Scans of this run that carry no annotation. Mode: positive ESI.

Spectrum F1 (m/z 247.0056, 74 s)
"M/Z","Abund"
"90.9039","13"
"97.0083","8"
"108.9130","9"
"126.9239","7"
"140.9973","12"
"143.0112","57"
"143.9827","17"
"153.8956","22"
"154.8956","5"
"157.0114","7"
"159.0084","100"
"168.9204","14"
"168.9916","37"
"171.9054","48"
"186.9287","55"
"187.0029","63"
"189.9187","11"
"204.9396","14"

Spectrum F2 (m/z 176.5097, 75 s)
"M/Z","Abund"
"76.9973","5"
"77.9864","3"
"79.0212","1"
"86.0025","27"
"86.9926","14"
"87.9941","1"
"95.0088","100"
"96.0013","10"
"102.9510","2"
"104.0141","47"
"105.0145","4"
"116.0058","27"
"116.9998","2"
"118.0003","2"
"125.0109","16"
"126.0097","1"
"137.0043","3"
"146.0080","15"

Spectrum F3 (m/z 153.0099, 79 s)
"M/Z","Abund"
"78.9969","41"
"88.9984","9"
"90.9795","9"
"97.0080","100"
"101.0126","39"
"104.9667","14"
"104.9945","18"
"108.9890","7"
"110.0196","26"
"117.9195","7"
"118.0164","10"
"123.0082","47"
"125.0457","13"
"132.0131","16"
"139.0023","27"
"140.9783","33"
"141.0168","27"
"141.9869","11"

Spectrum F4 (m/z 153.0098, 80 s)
"M/Z","Abund"
"72.9348","11"
"78.9952","29"
"88.9591","10"
"90.9811","18"
"93.9899","10"
"97.0070","100"
"101.0131","40"
"104.9930","18"
"108.9595","16"
"108.9905","11"
"109.0139","7"
"118.0157","14"
"123.0076","22"
"125.0065","14"
"138.9982","9"
"140.9810","24"
"141.0136","37"
"141.9908","17"

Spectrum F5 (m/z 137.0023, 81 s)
"M/Z","Abund"
"71.9924","5"
"72.9666","4"
"74.0116","4"
"76.9995","5"
"77.9883","43"
"78.9877","6"
"79.0206","6"
"86.0036","37"
"86.0642","5"
"86.9925","81"
"87.9984","10"
"95.0085","100"
"95.9981","61"
"96.9974","4"
"99.0049","12"
"101.0958","5"
"104.0159","23"
"116.0048","18"

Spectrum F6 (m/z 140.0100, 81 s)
"M/Z","Abund"
"78.9958","47"
"88.9920","68"
"92.9863","27"
"97.0056","100"
"99.0027","58"
"101.9922","30"
"106.9570","26"
"108.9703","31"
"110.9854","22"
"116.9667","33"
"124.9665","31"
"125.0003","35"

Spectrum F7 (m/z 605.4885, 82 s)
"M/Z","Abund"
"137.9228","7"
"152.9465","46"
"155.9361","13"
"168.9596","8"
"170.9589","100"
"173.9465","10"
"188.9467","6"
"188.9698","7"
"250.9088","7"
"256.9711","6"
"319.9326","7"
"321.9323","11"
"545.4865","86"
"545.9850","12"
"546.4901","19"
"565.9560","12"
"566.4881","7"
"575.4933","21"

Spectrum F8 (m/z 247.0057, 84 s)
"M/Z","Abund"
"90.9026","27"
"97.0059","12"
"125.0023","32"
"126.9218","8"
"140.9957","26"
"143.0123","75"
"143.9825","11"
"153.8933","21"
"157.0114","9"
"159.0066","100"
"168.9192","22"
"168.9917","44"
"171.9043","47"
"171.9795","8"
"186.9283","82"
"187.0015","96"
"189.9132","15"
"204.9404","12"

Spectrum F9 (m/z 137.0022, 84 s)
"M/Z","Abund"
"71.0092","8"
"74.0103","6"
"76.9970","7"
"77.9855","31"
"86.0034","36"
"86.9914","100"
"87.9267","4"
"88.9919","6"
"95.0082","76"
"95.9993","59"
"97.9446","6"
"104.0143","71"
"105.0037","8"
"107.9899","6"
"108.0098","5"
"109.0055","4"
"116.0067","5"
"120.9615","6"

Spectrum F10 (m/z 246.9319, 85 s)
"M/Z","Abund"
"90.9029","11"
"108.9158","10"
"109.9769","10"
"125.0018","24"
"125.9782","7"
"126.9236","9"
"140.9959","20"
"143.0117","45"
"143.9824","26"
"153.8942","20"
"159.0069","100"
"168.9180","27"
"168.9904","10"
"171.9047","33"
"186.9275","44"
"187.0011","56"
"189.9145","10"
"204.9364","8"

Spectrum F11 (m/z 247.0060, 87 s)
"M/Z","Abund"
"90.9025","22"
"97.0102","10"
"124.9979","7"
"125.9709","11"
"140.9952","24"
"141.0185","5"
"143.0131","41"
"143.9850","22"
"153.8961","17"
"157.0138","13"
"159.0074","100"
"168.9193","12"
"168.9898","35"
"169.9828","5"
"171.9045","36"
"186.9271","43"
"187.0018","50"
"189.9126","13"

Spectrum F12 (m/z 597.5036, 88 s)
"M/Z","Abund"
"79.0198","14"
"154.9866","19"
"170.9581","14"
"173.0656","9"
"321.9318","11"
"386.4713","9"
"453.8287","10"
"472.4816","25"
"519.4392","10"
"519.4874","21"
"519.7225","9"
"519.9991","24"
"520.5000","10"
"528.4967","100"
"529.0106","33"
"537.4675","10"
"545.4939","10"
"565.9622","10"

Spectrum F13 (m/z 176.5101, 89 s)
"M/Z","Abund"
"76.9996","5"
"77.9883","3"
"86.0034","30"
"86.9947","12"
"87.9957","3"
"95.0090","100"
"96.0040","17"
"97.9943","2"
"104.0142","52"
"105.0138","5"
"107.0011","4"
"108.9961","2"
"116.0058","24"
"117.0034","3"
"118.0008","3"
"125.0107","10"
"137.0030","2"
"146.0076","9"

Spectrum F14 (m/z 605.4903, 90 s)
"M/Z","Abund"
"137.9241","9"
"152.9469","63"
"154.9447","7"
"168.9624","8"
"170.9576","100"
"172.9564","7"
"188.9682","10"
"247.9342","8"
"453.9556","11"
"536.4913","7"
"543.9631","6"
"544.4920","14"
"545.4871","73"
"545.9901","21"
"546.4844","6"
"565.9724","23"
"566.4959","17"
"575.4917","13"

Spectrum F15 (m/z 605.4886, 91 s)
"M/Z","Abund"
"137.9255","9"
"138.9288","6"
"152.9459","55"
"154.9431","6"
"155.9323","15"
"170.9579","100"
"172.9532","11"
"173.9453","12"
"188.9687","14"
"247.9346","13"
"321.9309","6"
"432.9315","7"
"453.9613","7"
"545.4902","99"
"545.9913","14"
"565.9689","11"
"566.4868","7"
"575.4851","20"

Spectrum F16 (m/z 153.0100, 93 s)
"M/Z","Abund"
"78.9957","41"
"80.0156","10"
"88.9941","10"
"90.9797","16"
"92.0101","7"
"97.0068","100"
"101.0135","46"
"104.9941","23"
"108.9904","23"
"109.0104","23"
"110.0181","44"
"118.0129","15"
"123.0072","59"
"124.9962","7"
"139.0002","9"
"140.9832","26"
"141.0145","24"
"142.9986","10"

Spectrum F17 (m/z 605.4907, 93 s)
"M/Z","Abund"
"122.9384","7"
"137.9235","13"
"151.9480","7"
"152.9480","44"
"155.9320","29"
"160.9511","6"
"168.9623","7"
"170.9580","92"
"188.9651","16"
"247.9398","12"
"527.4739","14"
"536.4867","11"
"545.4879","100"
"545.9678","12"
"545.9908","12"
"546.4899","6"
"575.4906","19"
"575.9866","7"

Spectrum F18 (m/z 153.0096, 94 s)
"M/Z","Abund"
"72.9351","10"
"78.9963","36"
"79.0191","16"
"90.9532","7"
"90.9806","6"
"97.0084","100"
"101.0143","6"
"104.9960","15"
"106.9738","7"
"108.9895","6"
"109.0130","6"
"110.0198","14"
"118.0183","14"
"120.9903","8"
"139.0031","9"
"140.9818","8"
"141.0139","22"
"141.9868","13"

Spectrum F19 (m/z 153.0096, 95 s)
"M/Z","Abund"
"78.9966","45"
"79.0222","13"
"88.9984","9"
"90.9472","14"
"97.0061","100"
"101.0185","26"
"104.9945","32"
"106.9761","9"
"108.9604","10"
"110.0211","13"
"112.1416","8"
"118.0162","26"
"118.9648","8"
"123.0100","17"
"132.0146","15"
"140.9787","46"
"141.0158","37"
"142.9946","10"

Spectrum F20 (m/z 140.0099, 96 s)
"M/Z","Abund"
"78.9968","93"
"79.0213","45"
"80.9914","34"
"88.9908","23"
"99.0014","100"
"106.9537","27"
"107.9450","16"
"109.9766","18"
"110.0075","30"
"118.0170","36"
"119.0099","61"
"120.9890","28"
"124.9672","36"
"125.0025","48"
"136.9546","25"

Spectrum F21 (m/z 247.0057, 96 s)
"M/Z","Abund"
"90.9035","15"
"99.0045","7"
"108.9136","11"
"125.0010","33"
"126.9286","7"
"140.9972","33"
"143.0136","73"
"143.9842","32"
"153.8947","49"
"159.0069","100"
"168.9179","27"
"168.9922","36"
"171.9062","49"
"186.9288","75"
"187.0017","89"
"187.0485","9"
"189.9197","11"
"204.9383","8"

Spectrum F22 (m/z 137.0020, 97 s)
"M/Z","Abund"
"77.9870","45"
"86.0048","23"
"86.9928","62"
"87.9313","11"
"87.9822","11"
"88.9883","6"
"95.0081","68"
"95.0700","6"
"95.1247","13"
"95.9988","100"
"96.0526","5"
"97.0093","16"
"99.0044","6"
"100.0040","6"
"102.9519","7"
"104.0147","43"
"116.0078","24"
"118.9459","5"

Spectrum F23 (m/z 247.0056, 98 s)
"M/Z","Abund"
"90.9028","11"
"108.9131","7"
"109.9767","8"
"125.0033","22"
"125.9716","12"
"126.9262","18"
"140.9976","16"
"143.0124","53"
"143.9869","22"
"153.8932","16"
"159.0072","100"
"166.9945","6"
"168.9192","26"
"168.9917","43"
"171.9018","41"
"186.9292","62"
"187.0021","53"
"204.9400","6"

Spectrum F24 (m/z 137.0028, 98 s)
"M/Z","Abund"
"74.0034","5"
"76.9952","7"
"77.9878","33"
"78.9855","14"
"80.9863","5"
"86.0034","20"
"86.9927","53"
"87.9971","9"
"95.0087","100"
"95.9732","5"
"95.9988","85"
"97.0049","14"
"97.0500","4"
"100.8840","4"
"104.0139","34"
"108.0133","5"
"109.9485","4"
"125.0124","9"

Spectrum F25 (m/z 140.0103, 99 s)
"M/Z","Abund"
"76.9605","21"
"78.9940","91"
"79.0157","19"
"88.9923","26"
"90.9861","23"
"97.0074","80"
"99.0029","100"
"101.9939","35"
"110.9842","17"
"115.0200","23"
"118.9890","31"
"122.9676","25"
"129.9681","15"

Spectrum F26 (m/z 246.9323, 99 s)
"M/Z","Abund"
"79.0192","9"
"90.9029","11"
"108.9147","14"
"109.9798","10"
"125.0008","25"
"125.9724","19"
"140.9947","14"
"143.0099","40"
"143.9823","41"
"153.8922","23"
"159.0066","100"
"168.9159","16"
"168.9919","36"
"171.9052","42"
"173.9014","8"
"186.9276","64"
"187.0003","62"
"189.9146","15"

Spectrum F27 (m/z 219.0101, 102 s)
"M/Z","Abund"
"78.9938","9"
"79.0203","9"
"97.0041","5"
"99.0042","4"
"102.9277","6"
"118.9890","4"
"120.9841","4"
"122.0146","4"
"125.9734","4"
"139.9619","4"
"140.9964","19"
"143.9285","6"
"143.9821","31"
"144.9558","8"
"145.9774","5"
"158.9482","6"
"159.0061","100"
"219.0071","19"

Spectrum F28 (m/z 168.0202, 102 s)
"M/Z","Abund"
"78.0068","10"
"90.9035","14"
"91.9834","14"
"92.9928","29"
"99.0098","18"
"99.9844","11"
"100.0002","26"
"101.0046","33"
"101.9989","58"
"102.9699","23"
"102.9984","10"
"108.0174","100"
"109.0072","23"
"111.0034","33"
"120.9791","22"
"134.9190","10"
"138.0181","79"
"151.9999","9"

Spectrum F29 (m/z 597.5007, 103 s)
"M/Z","Abund"
"95.0118","9"
"136.9742","16"
"152.9447","8"
"154.9831","14"
"355.0414","6"
"451.4528","9"
"498.4940","13"
"502.9564","8"
"507.5033","14"
"508.5210","8"
"519.4866","20"
"519.9952","23"
"520.4879","7"
"528.4941","100"
"528.9512","6"
"528.9982","22"
"529.5004","11"
"545.4890","8"

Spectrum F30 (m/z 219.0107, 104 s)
"M/Z","Abund"
"78.9870","5"
"79.0231","4"
"80.9925","6"
"87.9989","4"
"99.0041","6"
"119.9973","4"
"125.9684","9"
"134.9577","6"
"140.9971","23"
"143.9830","33"
"152.9666","5"
"157.0102","4"
"158.9561","9"
"159.0071","100"
"168.0348","4"
"201.0006","8"
"216.0697","4"
"219.0103","13"

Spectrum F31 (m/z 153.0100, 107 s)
"M/Z","Abund"
"78.9970","28"
"88.9644","7"
"88.9909","14"
"92.0084","5"
"97.0069","100"
"101.0120","14"
"104.9955","12"
"105.9893","9"
"108.9916","10"
"109.0110","12"
"110.0189","32"
"118.0162","15"
"123.0086","15"
"127.0006","9"
"140.9817","14"
"141.0182","11"
"141.9883","8"
"150.9554","5"

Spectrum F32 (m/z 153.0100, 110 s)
"M/Z","Abund"
"78.9969","42"
"79.0187","5"
"88.9878","4"
"90.9433","5"
"97.0077","100"
"101.0115","19"
"104.9956","9"
"108.9906","5"
"109.0130","12"
"110.0202","13"
"115.0210","3"
"118.0175","8"
"122.9698","3"
"123.0074","10"
"140.9799","34"
"141.0170","21"
"141.9891","15"
"143.9672","5"

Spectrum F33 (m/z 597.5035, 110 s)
"M/Z","Abund"
"136.9747","8"
"154.9821","24"
"157.9370","6"
"168.9798","9"
"247.9386","10"
"433.9485","14"
"451.4967","7"
"454.9396","6"
"507.4917","11"
"519.4888","37"
"528.4956","100"
"529.0009","22"
"529.5013","7"
"537.5005","17"
"540.0063","8"
"545.4908","6"
"545.9700","6"
"565.9674","8"

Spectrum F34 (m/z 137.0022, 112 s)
"M/Z","Abund"
"75.9561","7"
"77.9878","24"
"78.0147","5"
"78.0265","6"
"86.0007","19"
"86.9932","100"
"87.0587","5"
"87.0980","6"
"87.9949","6"
"90.0011","5"
"95.0087","99"
"95.9992","72"
"104.0145","65"
"109.9885","6"
"116.0052","20"
"118.0080","5"
"125.0099","13"
"127.0011","5"

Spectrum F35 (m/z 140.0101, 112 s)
"M/Z","Abund"
"78.9978","24"
"80.9914","36"
"81.0209","17"
"88.9925","25"
"97.0098","65"
"99.0030","100"
"110.0057","27"
"111.9578","13"
"115.8659","13"
"117.0133","12"
"121.9175","14"
"122.9680","16"
"123.9720","25"
"124.9615","14"
"125.9726","36"
"129.9699","10"
"131.9972","16"
"134.9621","10"

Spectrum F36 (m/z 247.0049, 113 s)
"M/Z","Abund"
"90.9033","23"
"108.9124","10"
"125.0009","12"
"140.9957","18"
"141.0160","9"
"143.0121","66"
"143.9818","23"
"153.8925","44"
"159.0066","100"
"168.9190","24"
"168.9919","32"
"171.9043","56"
"177.0093","4"
"185.0060","5"
"186.9276","81"
"187.0019","87"
"189.9133","6"
"204.9374","6"

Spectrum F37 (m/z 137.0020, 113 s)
"M/Z","Abund"
"69.9880","5"
"76.9974","7"
"77.9881","27"
"86.0019","34"
"86.9932","86"
"87.9285","16"
"95.0094","100"
"95.9998","66"
"96.1348","7"
"97.0123","9"
"100.9844","5"
"102.9571","7"
"104.0153","56"
"105.9377","6"
"106.9986","6"
"116.0059","6"
"126.0066","7"
"129.0109","6"

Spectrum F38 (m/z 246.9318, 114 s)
"M/Z","Abund"
"90.9033","8"
"121.0274","7"
"125.0016","43"
"125.9742","12"
"126.9249","8"
"140.9966","44"
"143.0110","75"
"143.9837","49"
"153.8945","51"
"157.0085","7"
"159.0080","89"
"168.9166","53"
"168.9904","23"
"171.9038","51"
"186.9290","100"
"187.0030","72"
"189.9137","30"
"204.9399","10"

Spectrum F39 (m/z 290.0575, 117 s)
"M/Z","Abund"
"84.9599","26"
"98.9762","43"
"110.9748","12"
"116.9872","28"
"121.0281","100"
"127.0090","13"
"128.9851","15"
"158.9979","10"
"176.9880","9"
"187.0285","12"
"195.0067","12"
"201.0095","25"
"213.0114","20"
"223.0594","17"
"237.0208","21"
"243.0492","11"
"261.0257","23"
"279.0430","16"

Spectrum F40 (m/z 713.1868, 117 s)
"M/Z","Abund"
"81.0348","14"
"121.0292","100"
"223.0640","17"
"233.0944","13"
"235.0062","17"
"251.0506","12"
"260.0582","22"
"269.0494","25"
"279.0306","14"
"280.0443","12"
"314.1133","12"
"329.0752","14"
"341.0950","12"
"389.0569","12"
"401.0913","41"
"432.7166","14"
"482.1292","38"
"483.1221","16"

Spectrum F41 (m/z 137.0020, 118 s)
"M/Z","Abund"
"77.9866","41"
"78.9854","11"
"79.0195","10"
"86.0030","30"
"86.9933","96"
"87.9275","11"
"87.9990","9"
"95.0087","100"
"95.9995","87"
"100.9370","13"
"100.9683","11"
"102.9528","18"
"104.0149","94"
"105.0033","23"
"116.0027","10"
"122.9733","11"
"123.9768","8"
"125.0115","22"

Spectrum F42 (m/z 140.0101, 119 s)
"M/Z","Abund"
"74.9739","7"
"78.9947","10"
"80.9937","20"
"88.9888","24"
"90.9762","10"
"97.0076","100"
"99.0026","59"
"101.9945","10"
"106.9916","7"
"110.0093","11"
"117.0152","9"
"119.0148","11"
"120.9900","9"
"122.0421","8"
"124.9671","50"
"125.0026","10"
"126.9790","7"
"133.0027","8"

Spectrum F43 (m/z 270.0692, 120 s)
"M/Z","Abund"
"97.0277","23"
"110.9787","15"
"128.9875","15"
"137.0591","29"
"146.9985","16"
"165.0900","33"
"179.0046","35"
"187.0437","48"
"192.0607","24"
"197.0124","81"
"201.0620","35"
"210.0675","100"
"215.0250","68"
"237.0426","25"
"239.0619","17"
"242.0474","49"
"257.0695","56"
"260.0571","61"

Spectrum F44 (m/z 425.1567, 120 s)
"M/Z","Abund"
"79.0209","7"
"121.0288","100"
"122.0321","7"
"137.0708","4"
"149.0698","5"
"161.0721","4"
"163.0884","3"
"191.0835","5"
"209.0935","6"
"227.1054","4"
"251.1028","3"
"269.1125","10"
"287.1239","17"
"288.1303","5"
"305.1353","37"
"306.1386","6"
"407.1482","11"
"425.1549","18"

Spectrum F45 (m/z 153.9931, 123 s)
"M/Z","Abund"
"76.9646","7"
"78.9977","19"
"79.0210","27"
"88.9918","12"
"97.0077","100"
"106.9173","8"
"106.9933","9"
"108.9892","8"
"115.0175","7"
"118.9284","9"
"118.9792","11"
"121.9950","6"
"128.9497","10"
"140.9766","12"
"141.9805","8"
"142.9738","8"
"143.9689","21"
"151.9551","8"

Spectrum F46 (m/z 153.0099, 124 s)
"M/Z","Abund"
"78.9978","13"
"97.0079","100"
"101.0153","16"
"104.9588","6"
"104.9744","6"
"104.9934","20"
"106.9731","7"
"109.0140","19"
"110.0202","22"
"115.0157","8"
"118.0144","9"
"122.9715","10"
"123.0079","56"
"132.0145","9"
"139.0008","14"
"140.0111","6"
"140.9802","12"
"141.0171","18"

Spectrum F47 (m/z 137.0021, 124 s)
"M/Z","Abund"
"76.9961","4"
"77.9434","4"
"77.9877","21"
"86.0029","41"
"86.9924","84"
"87.0859","4"
"87.9955","6"
"94.0411","6"
"95.0088","100"
"95.9985","63"
"97.0052","6"
"100.9610","4"
"104.0143","28"
"116.0049","11"
"116.9934","5"
"118.0009","7"
"120.9706","4"
"125.0088","8"

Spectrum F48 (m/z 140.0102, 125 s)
"M/Z","Abund"
"78.9961","37"
"79.0205","7"
"80.9971","12"
"87.9568","10"
"88.9989","18"
"92.9875","11"
"97.0072","100"
"99.0025","63"
"106.9580","11"
"108.9674","9"
"110.9971","10"
"117.0144","22"
"119.0160","7"
"120.9758","12"
"124.9647","27"
"125.0030","11"
"125.9457","13"
"126.9986","8"

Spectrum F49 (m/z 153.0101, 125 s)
"M/Z","Abund"
"78.9956","5"
"79.0230","17"
"88.9624","9"
"90.9461","10"
"90.9778","7"
"97.0071","100"
"101.0156","19"
"104.9959","10"
"106.9733","7"
"108.9899","10"
"109.0135","20"
"110.0202","21"
"123.0080","34"
"132.0157","10"
"139.0081","13"
"140.9802","17"
"141.0186","7"
"141.9905","19"

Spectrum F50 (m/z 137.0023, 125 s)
"M/Z","Abund"
"76.9978","9"
"77.9878","26"
"86.0030","29"
"86.9919","62"
"87.0263","4"
"87.9267","7"
"87.9972","5"
"95.0079","100"
"95.9988","75"
"97.0003","8"
"99.0026","6"
"104.0139","45"
"105.0465","5"
"106.9986","8"
"116.0060","20"
"121.9686","5"
"125.0122","7"
"129.0183","5"

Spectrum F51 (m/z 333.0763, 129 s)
"M/Z","Abund"
"91.0540","71"
"98.9720","25"
"110.9771","20"
"116.9878","44"
"119.0496","72"
"128.9863","33"
"147.0420","43"
"152.9711","25"
"158.9979","21"
"175.0394","100"
"179.0730","25"
"189.0145","18"
"201.0046","34"
"207.0668","76"
"219.0171","50"
"222.0479","35"
"237.0286","33"
"254.9722","20"

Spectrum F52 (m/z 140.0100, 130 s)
"M/Z","Abund"
"78.9958","53"
"79.0205","17"
"80.9904","39"
"86.9940","19"
"97.0069","100"
"99.0022","73"
"101.9925","21"
"104.0202","23"
"110.0046","15"
"115.0061","15"
"117.0072","23"
"118.0147","22"
"122.9515","12"
"123.9677","28"
"124.9653","22"
"125.9722","24"
"129.9669","13"
"138.1837","12"

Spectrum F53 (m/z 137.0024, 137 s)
"M/Z","Abund"
"77.0010","8"
"77.9855","16"
"79.0179","8"
"79.0551","7"
"79.9800","6"
"83.0090","7"
"86.0038","52"
"86.9930","60"
"95.0095","100"
"95.1226","5"
"95.9978","77"
"99.0026","8"
"100.0201","5"
"102.9511","14"
"104.0167","37"
"109.9859","5"
"116.0062","47"
"125.0121","9"

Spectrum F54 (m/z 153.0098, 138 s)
"M/Z","Abund"
"78.9960","45"
"81.0295","10"
"88.9940","17"
"89.9001","7"
"90.9791","15"
"97.0072","100"
"101.0138","33"
"104.9923","9"
"108.9924","9"
"110.0179","25"
"111.0158","7"
"113.0268","6"
"118.0173","7"
"122.9999","8"
"140.9792","15"
"141.0154","31"
"141.9181","6"
"143.0100","7"

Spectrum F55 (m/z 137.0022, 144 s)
"M/Z","Abund"
"77.9881","17"
"78.9951","5"
"80.0140","3"
"86.0048","6"
"86.9935","50"
"87.9273","4"
"95.0090","100"
"95.9988","60"
"97.0031","8"
"99.0051","7"
"102.9510","6"
"103.0801","3"
"103.9410","3"
"104.0141","45"
"109.9877","4"
"116.0057","9"
"118.9486","6"
"120.0054","4"

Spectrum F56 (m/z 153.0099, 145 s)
"M/Z","Abund"
"78.9971","37"
"90.9496","18"
"90.9800","32"
"97.0084","100"
"101.0128","70"
"103.9569","11"
"104.9949","33"
"106.9748","15"
"108.9552","11"
"108.9900","25"
"109.0116","12"
"110.0192","31"
"118.0161","17"
"123.0086","47"
"123.9718","10"
"132.0128","24"
"140.9798","23"
"142.9977","17"

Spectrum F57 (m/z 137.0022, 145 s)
"M/Z","Abund"
"76.9984","4"
"77.9869","35"
"78.9925","6"
"86.0022","38"
"86.9924","48"
"87.9282","6"
"87.9984","6"
"95.0085","100"
"95.9976","57"
"100.9423","5"
"103.9884","6"
"104.0136","40"
"106.9973","7"
"116.0070","34"
"116.9946","7"
"118.9974","6"
"119.9193","6"
"125.0074","9"

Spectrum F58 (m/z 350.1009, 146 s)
"M/Z","Abund"
"91.0545","12"
"119.0476","7"
"127.0369","7"
"165.9345","8"
"165.9745","11"
"168.9640","7"
"169.0234","8"
"193.0549","7"
"204.0655","32"
"205.0390","7"
"205.0626","15"
"237.0457","7"
"249.0222","11"
"253.0731","7"
"273.1437","8"
"273.9656","9"
"291.0285","7"
"350.1019","100"

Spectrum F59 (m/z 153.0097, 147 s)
"M/Z","Abund"
"74.9302","12"
"78.9963","51"
"79.0203","26"
"90.9804","8"
"97.0081","100"
"101.0155","16"
"103.9830","6"
"105.9938","9"
"108.9902","16"
"109.0131","19"
"109.0564","7"
"110.0189","22"
"118.0188","21"
"122.9674","15"
"123.0065","19"
"125.0015","11"
"140.9790","77"
"141.0155","33"

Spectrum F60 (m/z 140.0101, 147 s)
"M/Z","Abund"
"78.9962","33"
"79.0188","28"
"79.9797","17"
"80.9924","19"
"92.9750","22"
"96.0443","15"
"97.0064","75"
"99.0023","100"
"107.0044","15"
"108.9971","15"
"109.9557","14"
"110.0117","23"
"117.0182","32"
"124.9648","33"
"124.9968","21"
"125.0969","13"

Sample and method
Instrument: Maxis II HD Bruker q-TOF
Run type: standard
Title: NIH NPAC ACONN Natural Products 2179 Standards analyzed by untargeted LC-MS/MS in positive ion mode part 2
